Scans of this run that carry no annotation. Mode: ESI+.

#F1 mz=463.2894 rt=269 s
Dominant [over 20%]: 226.118; 339.203; 129.101; 453.281; 231.170. Intermediate [5 to 20%]: 198.124; 197.127; 243.137; 228.170; 215.138; 227.120; 118.083; 115.085; 136.060.

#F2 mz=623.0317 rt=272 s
Dominant [over 20%]: 623.031; 540.006; 477.989; 558.016; 475.993; 393.970. Intermediate [5 to 20%]: 455.987; 415.973; 413.977; 541.009; 331.953; 351.960; 289.943; 457.983.

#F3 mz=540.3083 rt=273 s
Dominant [over 20%]: 215.138; 200.139. Intermediate [5 to 20%]: 308.197; 228.133; 216.142; 537.302; 183.113; 155.117; 409.246; 316.187; 201.142; 211.144; 391.232; 141.101.

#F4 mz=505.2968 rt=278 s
Dominant [over 20%]: 229.154; 230.113; 226.117; 136.075. Intermediate [5 to 20%]: 249.160; 339.202; 230.157; 468.245; 213.086; 197.128; 325.186; 183.148. Minor [up to 5%]: 198.121; 438.270.

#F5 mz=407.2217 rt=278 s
Dominant [over 20%]: 217.119; 211.145; 183.148; 215.139; 187.071; 312.190; 136.076; 229.156; 244.127; 159.075; 294.181. Intermediate [5 to 20%]: 240.144; 249.160; 212.151.

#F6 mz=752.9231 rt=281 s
Dominant [over 20%]: 215.138; 751.366; 489.233; 653.362; 453.245; 263.139; 340.162; 638.351. Intermediate [5 to 20%]: 635.350; 326.171; 490.236; 226.119; 654.366; 316.187.

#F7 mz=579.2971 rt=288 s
Dominant [over 20%]: 229.154. Intermediate [5 to 20%]: 212.103; 230.159; 534.224; 217.132; 309.146; 167.082; 169.096; 185.163; 155.080; 256.131; 183.149. Minor [up to 5%]: 238.118; 189.125.

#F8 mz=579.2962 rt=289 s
Dominant [over 20%]: 229.154; 212.100. Intermediate [5 to 20%]: 230.160; 534.222; 183.147; 189.124; 167.079; 215.139; 245.126; 147.077; 230.115; 213.161; 185.091; 244.130.

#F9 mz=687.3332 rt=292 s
Dominant [over 20%]: 229.154; 440.249. Intermediate [5 to 20%]: 217.081; 212.103; 230.157; 534.218; 288.118; 647.302; 441.253; 343.198. Minor [up to 5%]: 167.081; 309.146; 619.274; 685.367.

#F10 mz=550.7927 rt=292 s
Dominant [over 20%]: 230.113; 337.223; 365.218. Intermediate [5 to 20%]: 235.144; 136.075; 213.087; 217.133; 183.148; 231.116; 245.128; 155.081; 252.134; 263.138; 338.227.

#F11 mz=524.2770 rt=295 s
Dominant [over 20%]: 229.154; 171.150; 245.119; 203.101; 199.146; 217.134; 425.209; 455.266; 116.069; 136.076; 197.128; 201.121; 246.127; 244.129.

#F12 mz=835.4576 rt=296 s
Dominant [over 20%]: 229.155; 292.126; 421.169; 181.094; 230.111; 136.074; 835.453; 230.156; 244.128; 730.384. Intermediate [5 to 20%]: 422.172; 310.212; 258.105; 197.128.

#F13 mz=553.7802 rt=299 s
Dominant [over 20%]: 229.154; 211.144; 215.139; 116.069. Intermediate [5 to 20%]: 326.208; 230.113; 183.147; 230.156; 231.097; 136.073; 233.129; 120.082; 324.229; 261.124.

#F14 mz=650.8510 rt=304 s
Dominant [over 20%]: 230.113; 201.123; 300.191. Intermediate [5 to 20%]: 337.223; 365.217; 594.327; 231.116; 173.128; 213.086; 609.337; 245.130; 244.129. Minor [up to 5%]: 217.132; 183.148.

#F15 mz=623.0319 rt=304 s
Dominant [over 20%]: 540.005; 623.032; 477.988; 558.015; 475.993. Intermediate [5 to 20%]: 393.971; 455.987; 413.977; 541.008; 415.972; 331.953; 351.961; 289.943; 457.984.

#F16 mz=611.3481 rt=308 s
Dominant [over 20%]: 245.113. Intermediate [5 to 20%]: 296.196; 342.182; 583.322; 246.117; 197.128; 455.261; 169.132; 395.268; 355.162; 584.325; 492.315; 229.157. Minor [up to 5%]: 555.330.

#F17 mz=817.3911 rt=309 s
Dominant [over 20%]: 727.218; 629.240; 728.221; 244.128; 808.497; 229.156. Intermediate [5 to 20%]: 630.241; 129.101; 680.394; 817.393; 580.162; 228.173; 230.113; 259.093.

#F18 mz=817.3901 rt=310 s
Dominant [over 20%]: 727.217; 629.242; 728.218; 244.129; 229.155; 630.245; 228.170; 259.091; 581.327; 230.114. Intermediate [5 to 20%]: 808.498; 680.399; 482.187; 580.167.

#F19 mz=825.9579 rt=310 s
Dominant [over 20%]: 344.181; 725.414; 583.321; 227.102; 726.425; 707.409. Intermediate [5 to 20%]: 626.348; 345.185; 440.250; 230.113; 584.324; 708.405; 395.263; 496.313.

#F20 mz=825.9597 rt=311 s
Dominant [over 20%]: 344.182; 725.417; 583.322; 345.183; 227.103; 707.410. Intermediate [5 to 20%]: 726.421; 230.115; 626.350; 708.411; 296.196; 395.265; 331.162; 229.153.

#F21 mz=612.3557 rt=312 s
Dominant [over 20%]: 199.143; 344.182; 583.324; 245.113; 171.148; 227.103; 199.109; 455.270; 229.155; 342.183; 584.324. Intermediate [5 to 20%]: 230.112; 197.129; 296.194.

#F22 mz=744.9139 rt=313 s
Dominant [over 20%]: 229.154; 437.203; 169.133; 409.208; 338.135. Intermediate [5 to 20%]: 550.285; 230.157; 438.206; 197.128; 686.398; 410.212; 607.307; 339.138; 551.288.

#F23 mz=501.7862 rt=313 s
Dominant [over 20%]: 229.154; 185.164; 217.133; 383.229; 136.076; 245.129; 213.159; 155.081. Intermediate [5 to 20%]: 286.175; 399.200; 261.124; 183.149; 233.129; 230.157.

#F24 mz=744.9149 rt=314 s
Dominant [over 20%]: 229.154; 437.202; 169.133; 409.207; 338.134; 550.286. Intermediate [5 to 20%]: 230.157; 438.204; 197.129; 686.396; 410.210; 607.308; 310.212; 625.378.

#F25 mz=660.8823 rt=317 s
Dominant [over 20%]: 344.181; 227.102; 296.197; 583.322; 197.127; 245.113; 199.108. Intermediate [5 to 20%]: 229.117; 455.271; 342.183; 169.134; 345.184; 584.327; 395.270.

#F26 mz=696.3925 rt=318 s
Dominant [over 20%]: 245.113; 200.139; 583.325. Intermediate [5 to 20%]: 342.180; 228.134; 584.330; 455.263; 246.117; 638.349; 472.290; 308.198; 427.270. Minor [up to 5%]: 555.329; 486.270.

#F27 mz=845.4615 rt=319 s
Dominant [over 20%]: 245.113; 583.322. Intermediate [5 to 20%]: 653.364; 246.116; 453.245; 226.117; 638.350; 455.265; 827.425; 342.182; 654.371; 636.339; 635.352; 584.327.

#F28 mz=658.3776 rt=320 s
Dominant [over 20%]: 245.112; 583.322; 342.182. Intermediate [5 to 20%]: 455.265; 584.331; 344.179; 211.145; 246.120; 227.103; 427.274; 486.270; 217.132; 638.347; 650.399.

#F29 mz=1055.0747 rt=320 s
Dominant [over 20%]: 245.113; 827.431. Intermediate [5 to 20%]: 583.325; 1055.076; 828.437; 373.172; 344.178; 246.124; 584.321; 228.131; 200.138; 472.293; 585.325; 455.264.

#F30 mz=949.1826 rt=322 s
Dominant [over 20%]: 344.181; 583.325. Intermediate [5 to 20%]: 345.185; 227.101; 887.435; 584.324; 888.442; 926.493; 435.198; 245.117; 342.179; 638.349; 455.264; 296.201.

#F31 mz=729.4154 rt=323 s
Dominant [over 20%]: 344.181; 200.139; 583.324; 227.103; 228.133; 199.108; 584.325. Intermediate [5 to 20%]: 455.267; 638.350; 342.179; 345.185; 472.291; 229.118; 201.141.

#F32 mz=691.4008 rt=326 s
Dominant [over 20%]: 344.182; 583.318; 227.104; 199.107; 584.326; 342.180; 455.262; 245.126. Intermediate [5 to 20%]: 472.290; 229.155; 345.183; 486.271; 229.118; 555.335.

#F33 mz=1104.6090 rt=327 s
Dominant [over 20%]: 344.180; 926.494; 927.503. Intermediate [5 to 20%]: 583.326; 1104.606; 345.184; 472.240; 679.250; 227.101; 928.504; 245.112; 228.134; 308.199; 948.485.

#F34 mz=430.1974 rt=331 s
Dominant [over 20%]: 197.128; 205.080; 225.123; 187.070; 198.133. Intermediate [5 to 20%]: 170.046; 340.150; 159.076; 380.662; 145.058; 124.037; 215.138; 226.126; 430.201.

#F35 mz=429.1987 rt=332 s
Dominant [over 20%]: 197.127; 225.124. Intermediate [5 to 20%]: 205.080; 215.141; 170.045; 198.132; 145.060; 147.077; 156.105; 155.079; 152.108; 187.080; 159.072; 340.146.

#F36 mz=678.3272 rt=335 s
Dominant [over 20%]: 229.154; 440.250; 199.070. Intermediate [5 to 20%]: 534.216; 230.156; 212.103; 244.128; 647.303; 230.110; 535.218; 441.250; 454.194; 367.160; 270.105.

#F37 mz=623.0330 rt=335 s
Dominant [over 20%]: 540.005; 623.031; 477.988; 558.016; 475.993; 393.970. Intermediate [5 to 20%]: 455.987; 415.973; 413.976; 541.008; 331.953; 351.959; 289.943; 457.983.

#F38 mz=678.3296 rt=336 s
Dominant [over 20%]: 229.154; 199.071; 244.129; 534.219. Intermediate [5 to 20%]: 212.102; 270.108; 440.251; 230.159; 647.300; 242.114; 436.185; 516.208; 314.151; 185.090.

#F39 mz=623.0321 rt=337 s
Dominant [over 20%]: 623.032; 540.006; 477.990; 558.017; 475.994; 393.971. Intermediate [5 to 20%]: 455.987; 413.978; 331.954; 415.971; 541.011; 351.960; 289.943; 395.967.

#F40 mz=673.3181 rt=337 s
Dominant [over 20%]: 244.129; 267.134; 147.075. Intermediate [5 to 20%]: 245.129; 227.105; 229.153. Minor [up to 5%]: 110.067; 148.073; 183.145; 198.122; 268.135; 233.124; 152.056; 430.192.

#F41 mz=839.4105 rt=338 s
Dominant [over 20%]: 284.123; 397.209; 643.333; 496.275. Intermediate [5 to 20%]: 644.329; 369.213; 244.130; 245.113; 155.079; 285.127; 480.208; 229.156; 230.115; 185.093.

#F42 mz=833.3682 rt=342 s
Dominant [over 20%]: 260.124; 411.187; 340.149. Intermediate [5 to 20%]: 383.191; 136.073; 185.088; 574.252; 412.193; 225.127; 229.153; 261.126. Minor [up to 5%]: 423.191; 226.118; 215.140.

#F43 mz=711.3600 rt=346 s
Dominant [over 20%]: 428.213. Intermediate [5 to 20%]: 323.170; 331.154; 429.219; 244.127; 673.329; 698.384; 278.153; 226.116; 599.323; 229.154; 296.160; 617.326; 440.246.

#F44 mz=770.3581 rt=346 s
Dominant [over 20%]: 230.113; 329.098; 442.181. Intermediate [5 to 20%]: 203.102; 541.254; 231.116; 229.154; 120.082; 213.086; 284.123; 414.183. Minor [up to 5%]: 329.178; 244.130; 215.142.

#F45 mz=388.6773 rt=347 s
Dominant [over 20%]: 197.128; 203.102; 225.123; 136.075; 340.149. Intermediate [5 to 20%]: 185.092; 204.105; 198.130; 187.072; 159.076; 341.148; 383.197; 312.153. Minor [up to 5%]: 257.114.

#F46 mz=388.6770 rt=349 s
Dominant [over 20%]: 203.102; 197.128; 136.075; 340.150; 225.122. Intermediate [5 to 20%]: 185.090; 341.153; 204.105; 198.129; 159.075; 312.157; 141.064; 137.079. Minor [up to 5%]: 229.114.

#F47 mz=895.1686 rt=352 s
Dominant [over 20%]: 344.181; 583.319; 230.111; 227.103; 725.391; 245.111; 798.331. Intermediate [5 to 20%]: 340.162; 345.183; 455.267; 584.325; 555.321; 244.130; 472.286.

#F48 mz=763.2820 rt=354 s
Dominant [over 20%]: 259.074; 388.117; 503.145; 195.077; 245.077; 229.152. Intermediate [5 to 20%]: 230.123; 167.082; 244.130; 356.109; 227.064; 439.145; 243.131; 147.073.

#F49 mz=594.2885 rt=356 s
Dominant [over 20%]: 594.292; 481.202; 482.207. Intermediate [5 to 20%]: 338.148; 384.148; 229.158; 244.128; 227.100; 147.075. Minor [up to 5%]: 483.218; 215.144; 297.124; 393.183; 480.214.

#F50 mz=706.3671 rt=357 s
Dominant [over 20%]: 230.113; 411.224; 365.217; 383.229; 231.115. Intermediate [5 to 20%]: 337.221; 594.324; 609.338; 213.087; 155.082; 183.147; 574.289; 312.157; 644.017.

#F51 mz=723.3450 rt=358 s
Dominant [over 20%]: 229.154; 440.259; 212.103; 230.158; 534.217; 289.103. Intermediate [5 to 20%]: 245.112; 360.146; 343.199; 647.295; 183.150; 184.108; 230.114; 719.350.

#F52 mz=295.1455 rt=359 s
Dominant [over 20%]: 120.080; 130.062; 222.126. Intermediate [5 to 20%]: 148.073; 103.055; 121.085; 107.047; 131.074; 230.134; 267.156; 110.097; 205.105; 224.132; 115.059.

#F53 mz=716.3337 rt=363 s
Dominant [over 20%]: 229.156; 212.102. Intermediate [5 to 20%]: 440.245; 346.127; 230.113; 230.157; 534.222; 183.151; 231.117; 343.202; 275.084; 384.214; 271.127; 326.209.

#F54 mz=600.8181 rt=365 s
Dominant [over 20%]: 383.228; 229.156; 245.128; 286.174; 384.233. Intermediate [5 to 20%]: 312.151; 411.221; 211.144; 155.079; 136.074; 244.126; 275.112; 562.260; 360.189.

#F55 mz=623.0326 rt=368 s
Dominant [over 20%]: 540.006; 623.032; 477.990; 558.016; 475.994; 393.971. Intermediate [5 to 20%]: 455.988; 415.972; 413.977; 331.955; 541.009; 351.960; 289.944; 373.962.

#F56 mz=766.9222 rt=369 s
Dominant [over 20%]: 344.182; 508.275; 409.205; 583.322; 229.153; 480.279; 227.105; 509.280; 607.353; 381.213. Intermediate [5 to 20%]: 455.266; 244.127; 440.247; 584.331.

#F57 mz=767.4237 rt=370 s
Dominant [over 20%]: 344.183; 409.206; 508.277; 583.324; 509.274; 607.347; 227.102; 381.210; 480.284; 410.212. Intermediate [5 to 20%]: 169.132; 342.181; 310.142; 229.158.

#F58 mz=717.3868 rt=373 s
Dominant [over 20%]: 245.114; 508.282; 583.324; 409.208; 310.140. Intermediate [5 to 20%]: 381.215; 584.327; 246.116; 607.344; 229.156; 169.134; 682.400; 455.265; 410.212.

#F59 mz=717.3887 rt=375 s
Dominant [over 20%]: 245.113; 583.324; 508.278; 409.209. Intermediate [5 to 20%]: 381.207; 310.139; 229.154; 455.267; 584.339; 169.134; 480.281; 244.124; 246.113; 342.180.

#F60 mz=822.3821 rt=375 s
Dominant [over 20%]: 229.155; 440.249; 284.120; 213.088. Intermediate [5 to 20%]: 212.103; 491.173; 215.139; 534.216; 562.215; 487.182; 558.214; 230.161; 230.111; 574.249.

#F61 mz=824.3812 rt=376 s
Dominant [over 20%]: 229.154; 440.248; 491.174; 473.164; 562.213. Intermediate [5 to 20%]: 212.100; 647.300; 217.081; 492.172; 284.121; 487.176; 563.213; 213.086; 534.223.

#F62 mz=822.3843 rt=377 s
Dominant [over 20%]: 229.153; 440.250; 491.175; 562.212. Intermediate [5 to 20%]: 563.220; 244.129; 534.215; 358.137; 212.101; 376.154; 288.116; 441.250; 437.200; 217.078.

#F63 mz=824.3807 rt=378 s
Dominant [over 20%]: 229.154; 491.177; 440.250; 473.165; 562.212. Intermediate [5 to 20%]: 212.105; 534.222; 492.174; 217.079; 647.296; 230.157; 445.166; 441.253; 288.119.

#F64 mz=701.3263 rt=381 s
Dominant [over 20%]: 229.154; 440.252; 534.212; 245.074; 212.103. Intermediate [5 to 20%]: 332.148; 535.219; 644.021; 244.129; 230.161; 183.148; 483.201; 227.065; 316.114.

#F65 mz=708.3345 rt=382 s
Dominant [over 20%]: 229.154; 212.101; 440.255; 259.091; 330.125; 302.135; 534.218. Intermediate [5 to 20%]: 241.082; 167.086; 516.209; 230.163; 647.307; 622.041; 401.179.

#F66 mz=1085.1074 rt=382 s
Dominant [over 20%]: 344.179; 926.493; 345.183. Intermediate [5 to 20%]: 227.105; 583.317; 584.321; 455.266; 376.184; 472.255; 229.151; 261.128; 850.463; 933.531; 585.336.

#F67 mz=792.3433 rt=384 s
Dominant [over 20%]: 203.102; 409.171; 572.235. Intermediate [5 to 20%]: 410.171; 136.077; 366.160; 381.179; 229.148; 338.129; 211.138; 230.109; 129.102; 217.131; 617.723.

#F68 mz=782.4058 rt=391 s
Dominant [over 20%]: 782.403. Intermediate [5 to 20%]: 654.347; 765.375; 244.130; 177.030; 229.144; 737.384; 440.245; 139.089; 143.108; 213.169; 230.159; 284.021; 230.115.

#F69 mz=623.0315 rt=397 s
Dominant [over 20%]: 623.031; 540.005; 477.989; 558.017; 475.994; 455.986. Intermediate [5 to 20%]: 393.970; 413.977; 415.974; 331.952; 541.010; 351.960; 289.944. Minor [up to 5%]: 457.983.

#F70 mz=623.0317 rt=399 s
Dominant [over 20%]: 540.007; 623.032; 477.990; 558.017; 475.994; 393.972; 455.988. Intermediate [5 to 20%]: 415.973; 413.976; 541.009; 331.955; 351.961; 457.983; 289.943.

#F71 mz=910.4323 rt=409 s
Dominant [over 20%]: 910.432. Intermediate [5 to 20%]: 797.347; 245.117; 229.153. Minor [up to 5%]: 509.277; 244.130; 798.350; 357.073; 460.248; 505.204; 799.363; 766.403; 383.173; 202.002.

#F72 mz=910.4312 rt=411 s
Dominant [over 20%]: 910.432. Intermediate [5 to 20%]: 797.346; 230.109; 299.063. Minor [up to 5%]: 440.240; 383.240; 649.327; 524.223; 244.128; 359.160; 590.327; 531.142; 200.108; 613.339.

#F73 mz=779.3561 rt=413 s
Dominant [over 20%]: 779.362; 680.293; 681.299. Intermediate [5 to 20%]: 610.278; 244.130; 551.251; 229.154; 203.107; 230.111; 408.186; 682.315; 132.104. Minor [up to 5%]: 346.187; 249.092.

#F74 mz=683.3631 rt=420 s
Dominant [over 20%]: 230.113. Intermediate [5 to 20%]: 622.035; 231.117; 355.189; 213.087; 244.130; 327.189. Minor [up to 5%]: 329.182; 197.129; 214.109; 681.296; 342.057; 356.191; 159.090.

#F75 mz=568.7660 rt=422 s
Dominant [over 20%]: 186.124; 284.125; 397.208; 201.123; 312.155; 369.212; 141.102. Intermediate [5 to 20%]: 214.117; 330.168; 247.073; 169.097; 285.128; 468.282; 496.276.

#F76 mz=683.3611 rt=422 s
Dominant [over 20%]: 230.114. Intermediate [5 to 20%]: 213.085; 231.120; 355.187; 622.035; 243.135; 133.063. Minor [up to 5%]: 327.193; 329.180; 681.300; 229.157; 118.088; 556.207; 680.296.

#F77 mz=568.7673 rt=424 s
Dominant [over 20%]: 186.124; 284.125; 397.207; 214.118; 312.157; 201.124; 369.213. Intermediate [5 to 20%]: 155.079; 496.274; 330.168; 141.103; 169.097; 266.151; 468.280.

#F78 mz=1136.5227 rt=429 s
Dominant [over 20%]: 923.414; 1136.517; 825.436; 284.125; 496.277; 610.323; 397.209; 826.447; 924.410; 709.390; 497.276; 1038.552. Intermediate [5 to 20%]: 838.434; 285.127.

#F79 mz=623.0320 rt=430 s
Dominant [over 20%]: 540.005; 623.030; 477.989; 558.017; 393.969; 455.987; 475.993. Intermediate [5 to 20%]: 413.977; 415.972; 541.010; 331.954; 351.961; 289.943; 287.947.

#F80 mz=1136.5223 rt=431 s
Dominant [over 20%]: 923.417; 1136.528; 825.434; 397.208; 610.326; 924.412; 496.277; 709.388; 1038.536; 284.126; 826.444. Intermediate [5 to 20%]: 1039.549; 625.316; 925.411.

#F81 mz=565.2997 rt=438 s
Dominant [over 20%]: 186.123; 284.124; 397.209; 312.155; 214.117; 201.121; 230.113; 141.100. Intermediate [5 to 20%]: 193.094; 496.276; 169.098; 369.212; 183.116; 155.080.

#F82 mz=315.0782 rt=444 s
Dominant [over 20%]: 152.056. Intermediate [5 to 20%]: 135.030; 153.054; 153.043; 270.127. Minor [up to 5%]: 275.128; 218.864; 209.112; 115.055; 231.121; 177.125; 238.123; 222.110; 200.112.

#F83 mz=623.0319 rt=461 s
Dominant [over 20%]: 540.005; 623.031; 477.989; 558.016; 475.995; 393.971. Intermediate [5 to 20%]: 455.986; 413.976; 415.972; 541.006; 331.953; 351.960; 457.981; 353.958.

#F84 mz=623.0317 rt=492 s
Dominant [over 20%]: 623.032; 540.006; 477.988; 558.016; 475.994; 393.971. Intermediate [5 to 20%]: 455.987; 413.978; 415.972; 331.953; 541.007; 351.960; 457.982; 289.944.

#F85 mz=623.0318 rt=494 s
Dominant [over 20%]: 540.006; 623.031; 477.990; 558.017; 393.971; 475.995. Intermediate [5 to 20%]: 455.987; 415.974; 413.977; 331.955; 541.007; 351.959; 289.946; 290.928.

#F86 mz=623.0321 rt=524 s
Dominant [over 20%]: 540.006; 623.031; 477.989; 558.017; 393.971; 475.992. Intermediate [5 to 20%]: 455.987; 413.976; 415.973; 331.954; 541.007; 351.960; 289.941; 457.983.

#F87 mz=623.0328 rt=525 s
Dominant [over 20%]: 540.007; 623.033; 477.990; 558.018; 475.994; 393.971. Intermediate [5 to 20%]: 455.987; 413.976; 415.972; 541.009; 331.954; 351.960; 289.942; 457.983.

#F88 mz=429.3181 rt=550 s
Dominant [over 20%]: 429.319. Intermediate [5 to 20%]: 171.015. Minor [up to 5%]: 182.127; 155.016; 387.197; 261.132; 189.021; 221.163; 137.073; 227.107; 111.045; 119.087; 132.099; 241.098.

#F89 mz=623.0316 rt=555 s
Dominant [over 20%]: 540.007; 623.033; 477.989; 558.017; 475.994; 455.988; 393.971. Intermediate [5 to 20%]: 413.978; 331.954; 415.972; 541.009; 289.943; 351.960; 478.987.

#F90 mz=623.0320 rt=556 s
Dominant [over 20%]: 540.006; 623.032; 477.990; 558.017; 475.994; 393.971. Intermediate [5 to 20%]: 455.988; 415.974; 413.975; 541.008; 331.953; 351.959; 559.021; 457.984.

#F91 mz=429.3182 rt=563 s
Dominant [over 20%]: 429.319; 171.015. Intermediate [5 to 20%]: 427.250; 155.018; 387.192; 137.071; 199.116; 269.125; 249.165; 173.015; 125.073; 133.100; 265.167; 123.124.

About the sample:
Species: Staphylococcus aureus
Mass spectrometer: maXis
Study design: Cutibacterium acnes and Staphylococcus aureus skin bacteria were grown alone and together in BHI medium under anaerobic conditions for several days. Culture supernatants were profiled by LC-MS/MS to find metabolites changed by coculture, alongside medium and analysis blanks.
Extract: methanol-water (4:1)
Strain: JE2
Treatment: monoculture
Medium: BHI broth, anaerobic
Material: culture supernatant
Time: day 7
Project: C.acnes and S.aureus BHI coculture
